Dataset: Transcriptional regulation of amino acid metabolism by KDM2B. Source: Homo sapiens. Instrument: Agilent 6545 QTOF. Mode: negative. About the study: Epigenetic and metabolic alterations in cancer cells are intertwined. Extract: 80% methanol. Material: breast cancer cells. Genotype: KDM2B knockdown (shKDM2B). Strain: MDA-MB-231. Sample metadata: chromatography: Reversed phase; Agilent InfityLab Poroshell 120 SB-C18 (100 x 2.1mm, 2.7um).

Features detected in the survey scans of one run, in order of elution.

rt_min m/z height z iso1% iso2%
2.11 391.113 8.3e4 - - -
2.11 296.078 7.1e4 - - -
2.11 106.021 5.6e4 - - -
2.11 293.082 5.4e4 - - -
2.11 460.085 4.2e4 - - -
2.11 413.094 4.1e4 - - -
2.11 127.014 3.7e4 - - -
2.11 84.950 3.6e4 - - -
2.12 111.019 2.6e5 - - -
2.12 357.055 2.4e5 - - -
2.12 341.039 2.1e5 - - -
2.12 212.056 1.8e5 - - -
2.12 333.094 1.3e5 - - -
2.12 218.040 1.3e5 - - -
2.12 372.105 1.0e5 - - -
2.12 399.097 9.9e4 - - -
2.12 228.087 9.1e4 - - -
2.12 311.050 9.0e4 - - -
2.12 205.035 8.5e4 - - -
2.12 461.066 8.2e4 1 25 -
2.12 327.064 8.1e4 - - -
2.12 316.042 8.1e4 - - -
2.12 230.067 7.7e4 - - -
2.12 264.028 7.4e4 - - -
2.12 586.177 6.5e4 1 36 -
2.12 441.081 6.4e4 - - -
2.12 596.135 5.7e4 1 35 20
2.12 495.117 5.7e4 - - -
2.12 542.215 5.4e4 - - -
2.12 269.059 5.2e4 - - -
2.12 370.995 4.2e4 - - -
2.12 200.056 4.1e4 - - -
2.12 395.096 3.9e4 - - -
2.13 346.126 1.4e5 - - -
2.13 278.044 1.3e5 - - -
2.13 150.055 1.3e5 - - -
2.13 300.026 1.3e5 - - -
2.13 110.023 9.0e4 - - -
2.13 451.036 9.0e4 - - -
2.13 265.050 6.9e4 - - -
2.14 325.997 1.8e5 - - -
2.14 418.041 6.7e4 - - -
2.14 739.976 5.0e4 1 41 -
2.14 253.999 4.6e4 - - -
2.14 310.025 3.6e4 - - -
2.14 453.036 3.5e4 - - -
2.16 435.119 3.2e5 1 14 -
2.16 176.024 1.6e5 - - -
2.16 247.039 1.4e5 - - -
2.16 174.009 5.4e4 - - -
2.16 410.032 4.6e4 - - -
2.16 336.061 4.5e4 - - -
2.17 187.108 8.3e4 - - -
2.18 330.036 2.8e5 1 8 34
2.18 257.028 1.5e5 - - -
2.18 214.996 7.4e4 - - -
2.18 235.075 6.6e4 - - -
2.19 378.096 1.1e5 1 19 31
2.19 216.944 1.0e5 - - -
2.19 236.978 8.2e4 - - -
2.19 206.915 7.8e4 - - -
2.19 283.042 3.8e4 - - -
2.20 277.861 2.3e5 1 5 100
2.20 259.005 1.4e5 - - -
2.20 258.182 7.7e4 - - -
2.20 144.034 7.5e4 - - -
2.20 281.855 6.1e4 - - -
2.20 388.126 4.0e4 - - -
2.20 241.884 3.5e4 - - -
2.21 272.873 7.3e4 - - -
2.21 288.120 7.1e4 - - -
2.21 310.846 4.9e4 - - -
2.21 343.123 4.5e4 - - -
2.21 274.869 4.5e4 - - -
2.23 245.114 2.5e5 - - -
2.23 261.028 1.2e5 - - -
2.23 308.849 5.6e4 - - -
2.23 584.140 4.4e4 - - -
2.23 285.073 3.8e4 - - -
2.24 189.021 1.5e5 - - -
2.24 164.956 1.2e5 - - -
2.24 193.815 1.2e5 - - -
2.24 198.808 5.7e4 - - -
2.24 325.065 4.8e4 - - -
2.25 147.029 3.6e5 - - -
2.25 201.801 2.4e5 1 2 10
2.25 132.945 1.2e5 - - -
2.25 213.889 1.0e5 - - -
2.25 136.909 9.5e4 - - -
2.25 198.936 8.8e4 - - -
2.25 206.048 5.9e4 - - -
2.25 125.872 4.1e4 - - -
2.26 205.839 2.9e5 - - -
2.26 180.899 2.3e5 - - -
2.26 235.926 2.3e5 - - -
2.26 178.017 9.2e4 - - -
2.26 182.896 8.3e4 - - -
2.26 209.833 7.5e4 - - -
2.26 258.916 7.2e4 - - -
2.26 225.897 6.9e4 - - -
2.26 231.135 6.5e4 - - -
2.26 217.865 4.8e4 - - -
2.26 337.955 3.9e4 - - -
2.27 207.836 2.7e5 - - -
2.27 173.092 2.1e5 - - -
2.27 221.851 1.1e5 1 24 89
2.27 215.868 8.9e4 - - -
2.27 157.862 4.9e4 - - -
2.27 139.006 4.2e4 - - -
2.27 229.882 3.8e4 - - -
2.27 335.957 3.5e4 - - -
2.29 219.931 4.4e4 - - -
2.31 378.051 5.8e4 - - -
2.32 342.074 3.6e5 1 10 -
2.32 217.119 9.7e4 - - -
2.32 418.071 5.7e4 - - -
2.32 795.180 4.1e4 1 49 13
2.32 356.069 3.5e4 - - -
2.33 386.096 1.3e5 2 40 -
2.33 248.023 3.7e4 - - -
2.34 229.083 8.1e4 - - -
2.34 228.064 3.6e4 - - -
2.35 257.078 3.0e5 - - -
2.35 361.107 2.8e5 1 13 29
2.35 198.074 2.4e5 1 11 -
2.35 258.146 1.7e5 1 15 -
2.35 406.104 1.2e5 1 21 4
2.35 513.098 1.2e5 1 26 8
2.35 255.960 8.7e4 - - -
2.35 173.045 7.6e4 - - -
2.35 491.193 7.3e4 1 18 -
2.35 166.027 6.8e4 - - -
2.35 689.997 6.4e4 1 44 9
2.35 260.046 5.6e4 - - -
2.35 284.026 5.5e4 - - -
2.35 274.023 5.2e4 - - -
2.35 202.038 5.2e4 - - -
2.35 234.079 5.1e4 - - -
2.35 257.957 5.0e4 - - -
2.35 351.079 5.0e4 1 24 84
2.35 254.952 4.8e4 - - -
2.35 344.006 4.6e4 - - -
2.35 283.165 4.5e4 - - -
2.35 429.095 3.9e4 1 27 -
2.35 120.014 3.7e4 - - -
2.35 365.103 3.7e4 - - -
2.35 296.964 3.6e4 1 15 72
2.36 265.989 3.0e5 1 7 36
2.36 290.929 1.6e5 1 7 93
2.36 164.835 1.4e5 1 3 -
2.36 116.034 9.9e4 - - -
2.36 275.010 6.7e4 - - -
2.36 360.099 6.0e4 - - -
2.36 218.030 5.9e4 - - -
2.36 203.034 5.8e4 - - -
2.36 172.867 5.8e4 - - -
2.36 162.076 5.7e4 - - -
2.36 294.923 5.2e4 - - -
2.36 305.020 5.1e4 - - -
2.36 123.008 4.9e4 - - -
2.36 219.027 4.6e4 - - -
2.36 127.039 3.9e4 - - -
2.37 126.880 5.0e4 - - -
2.38 231.098 1.2e5 - - -
2.39 190.017 3.5e5 - - -
2.39 171.027 3.6e4 - - -
2.41 309.109 2.5e5 1 17 -
2.41 235.072 8.6e4 - - -
2.41 219.080 5.2e4 - - -
2.42 321.049 1.5e5 - - -
2.42 451.102 1.4e5 1 12 -
2.42 441.074 1.1e5 - - -
2.42 170.870 9.1e4 - - -
2.42 481.092 6.2e4 - - -
2.43 219.931 4.4e4 - - -
2.44 180.899 2.6e5 - - -
2.44 235.926 2.4e5 - - -
2.44 136.908 1.0e5 - - -
2.44 221.902 6.5e4 - - -
2.44 348.088 4.2e4 - - -
2.44 188.024 3.5e4 - - -
2.45 146.937 3.1e5 - - -
2.45 205.839 2.5e5 - - -
2.45 207.836 2.3e5 - - -
2.45 201.802 1.9e5 - - -
2.45 193.815 8.7e4 - - -
2.45 215.868 8.6e4 - - -
2.45 198.936 8.2e4 - - -
2.45 209.833 7.5e4 - - -
2.45 182.896 7.3e4 - - -
2.45 225.897 6.7e4 - - -
2.45 258.916 6.7e4 - - -
2.45 217.865 5.0e4 - - -
2.45 198.808 4.7e4 - - -
2.45 604.906 4.3e4 1 60 11
2.46 236.078 5.4e4 - - -
2.46 131.034 5.2e4 - - -
2.47 262.129 6.1e4 - - -
2.49 265.989 3.6e5 1 8 29
2.49 292.043 6.6e4 - - -
2.50 406.105 1.6e5 1 17 3
2.50 255.960 8.0e4 - - -
2.50 284.025 7.3e4 - - -
2.50 173.045 6.7e4 - - -
2.50 188.045 6.5e4 - - -
2.50 217.035 6.3e4 - - -
2.50 689.997 6.1e4 1 44 14
2.50 353.078 4.9e4 - - -
2.50 296.964 4.7e4 1 12 67
2.50 305.020 4.6e4 - - -
2.51 361.107 3.5e5 1 15 37
2.51 102.955 2.7e5 - - -
2.51 176.036 2.7e5 - - -
2.51 161.025 2.0e5 - - -
2.51 147.010 1.6e5 - - -
2.51 162.076 1.5e5 - - -
2.51 290.929 1.5e5 1 8 94
2.51 295.042 1.3e5 1 11 -
2.51 190.001 1.3e5 - - -
2.51 146.026 1.2e5 - - -
2.51 160.097 8.5e4 - - -
2.51 172.061 8.0e4 - - -
2.51 203.034 7.9e4 - - -
2.51 491.193 7.7e4 1 30 -
2.51 260.046 6.5e4 - - -
2.51 274.022 5.3e4 - - -
2.51 351.079 5.3e4 - - -
2.51 283.164 5.0e4 1 13 -
2.51 360.099 4.9e4 - - -
2.51 344.005 4.7e4 - - -
2.51 365.103 4.5e4 1 14 16
2.51 429.095 4.4e4 1 23 24
2.51 294.923 4.4e4 - - -
2.51 234.079 4.1e4 - - -
2.51 261.182 3.8e4 - - -
2.51 120.014 3.7e4 - - -
2.52 198.074 2.6e5 - - -
2.52 174.045 9.4e4 - - -
2.52 219.027 8.8e4 - - -
2.52 321.015 5.8e4 1 16 -
2.52 202.038 5.1e4 - - -
2.52 257.957 4.9e4 - - -
2.52 433.194 4.1e4 1 19 -
2.52 254.952 4.0e4 - - -
2.53 200.056 1.9e5 - - -
2.53 144.034 1.1e5 - - -
2.53 207.031 1.1e5 - - -
2.53 199.072 9.8e4 - - -
2.53 205.052 7.4e4 - - -
2.54 251.104 9.8e4 - - -
2.55 453.076 6.9e4 1 16 11
2.55 275.010 6.1e4 - - -
2.55 193.016 4.9e4 - - -
2.55 263.071 4.6e4 - - -
2.55 249.091 3.9e4 - - -
2.56 278.017 4.5e4 - - -
2.58 360.142 4.9e4 - - -
2.58 103.039 2.6e5 - - -
2.61 305.045 1.3e5 - - -
2.62 237.088 6.1e4 - - -
2.64 133.049 2.7e5 - - -
2.64 102.955 2.2e5 - - -
2.64 252.088 7.1e4 - - -
2.64 258.916 6.9e4 - - -
2.64 198.808 5.4e4 - - -
2.64 196.811 4.3e4 - - -
2.64 580.031 3.6e4 - - -
2.65 158.013 1.2e5 - - -
2.65 138.906 3.8e4 - - -
2.66 201.802 2.2e5 - - -
2.66 215.868 1.0e5 - - -
2.66 136.909 9.8e4 - - -
2.66 209.833 9.6e4 - - -
2.67 207.836 3.1e5 - - -
2.67 205.839 3.1e5 - - -
2.67 180.899 2.6e5 - - -
2.67 129.055 1.4e5 - - -
2.67 193.815 1.1e5 - - -
2.67 182.896 8.3e4 - - -
2.67 217.865 6.1e4 - - -
2.67 203.936 5.7e4 - - -
2.67 332.147 4.7e4 - - -
2.68 175.041 3.1e5 - - -
2.68 277.086 2.0e5 1 11 5
2.68 364.119 1.2e5 1 12 -
2.68 123.945 6.3e4 - - -
2.68 188.024 3.5e4 - - -
2.69 273.073 1.2e5 1 13 -
2.69 227.067 5.4e4 - - -
2.70 207.031 9.5e4 - - -
2.70 263.045 4.2e4 - - -
2.70 125.872 4.1e4 - - -
2.71 213.889 6.8e4 - - -
2.73 337.045 3.0e5 - - -
2.73 286.051 1.4e5 - - -
2.73 164.926 8.7e4 - - -
2.73 219.931 5.4e4 - - -
2.74 579.029 1.8e5 - - -
2.74 179.000 1.2e5 - - -
2.75 400.080 1.7e5 1 15 -
2.75 476.077 5.1e4 - - -
2.75 414.076 4.2e4 1 16 31
2.76 482.146 3.7e4 - - -
2.76 436.056 3.5e4 - - -
2.77 259.130 3.3e5 1 12 -
2.77 479.092 7.7e4 1 23 9
2.77 287.137 5.8e4 - - -
2.81 235.072 8.2e4 - - -
2.82 359.157 4.4e4 - - -
2.82 102.018 2.2e5 - - -
2.82 226.884 6.5e4 - - -
2.83 259.894 7.4e4 - - -
2.83 281.950 6.5e4 - - -
2.83 213.871 5.8e4 - - -
2.84 261.891 6.4e4 - - -
2.84 295.871 4.5e4 1 30 109
2.84 385.257 4.0e4 1 14 -
2.85 328.117 1.5e5 1 15 32
2.85 360.128 3.6e4 1 16 -
2.86 201.124 2.3e5 - - -
2.86 202.108 1.0e5 - - -
2.87 219.077 3.0e5 1 13 -
2.90 356.069 5.0e4 1 12 -
2.90 322.054 2.1e5 1 8 7
2.93 286.888 7.6e4 - - -
2.93 322.865 7.4e4 - - -
2.93 324.861 6.7e4 - - -
2.93 288.885 6.1e4 - - -
2.95 247.039 1.3e5 - - -
2.95 430.104 4.1e4 - - -
2.96 365.050 2.5e5 1 13 -
2.96 571.132 2.5e5 1 24 36
2.96 302.066 2.0e5 - - -
2.96 325.032 1.6e5 1 11 32
2.96 330.070 1.2e5 1 13 -
2.96 557.137 9.1e4 1 24 -
2.96 534.170 7.0e4 - - -
2.96 357.105 6.3e4 - - -
2.96 581.159 5.6e4 - - -
2.96 397.032 4.9e4 - - -
2.96 560.221 4.6e4 1 23 -
2.96 803.237 4.1e4 1 36 -
2.96 359.084 3.7e4 - - -
2.97 313.079 3.6e5 1 11 -
2.97 343.090 2.9e5 1 15 -
2.97 413.005 2.0e5 1 14 17
2.97 550.165 9.8e4 1 27 -
2.97 411.996 9.7e4 - - -
2.97 586.142 7.3e4 - - -
2.97 427.916 7.1e4 - - -
2.97 596.171 6.9e4 1 23 -
2.97 429.912 5.9e4 - - -
2.97 298.070 5.2e4 - - -
2.97 85.028 4.2e4 - - -
2.98 129.018 2.9e5 - - -
2.98 318.061 2.4e5 1 10 30
2.98 328.090 2.4e5 1 9 -
2.98 358.100 3.6e4 - - -
2.99 360.072 3.3e5 1 13 -
2.99 350.072 4.8e4 - - -
3.01 376.067 6.1e4 - - -
3.02 249.055 4.0e4 - - -
3.03 664.119 1.1e5 1 29 9
3.03 163.005 5.6e4 - - -
3.04 187.108 8.7e4 - - -
3.04 354.872 5.8e4 - - -
3.04 352.875 5.7e4 - - -
3.05 102.955 1.3e5 - - -
3.05 114.055 8.1e4 - - -
3.05 160.061 7.0e4 - - -
3.05 316.899 4.9e4 - - -
3.05 245.114 6.0e4 1 12 -
3.07 213.889 6.6e4 - - -
3.09 174.045 7.4e4 - - -
3.09 294.110 5.0e4 - - -
3.11 360.087 2.1e5 1 14 5
3.11 182.045 4.5e4 - - -
3.12 237.101 7.8e4 - - -
3.12 222.044 4.8e4 - - -
3.12 479.093 4.0e4 1 22 -
3.14 251.104 1.1e5 - - -
3.15 88.003 5.1e4 - - -
3.15 316.532 4.8e4 2 25 -
3.16 271.048 6.5e4 - - -
3.18 192.928 7.2e4 - - -
3.18 174.008 6.6e4 - - -
3.19 157.862 5.5e4 - - -
3.19 218.049 4.9e4 - - -
3.19 332.147 3.8e4 1 16 -
3.20 127.039 4.0e4 - - -
3.23 142.050 2.1e5 - - -
3.23 467.091 8.2e4 1 18 8
3.23 328.046 1.4e5 1 11 -
3.25 308.126 2.7e5 1 15 -
3.25 130.050 9.8e4 - - -
3.25 202.072 9.4e4 - - -
3.25 200.056 9.3e4 - - -
3.25 213.871 6.2e4 - - -
3.26 187.108 3.2e5 - - -
3.26 497.103 1.3e5 1 21 8
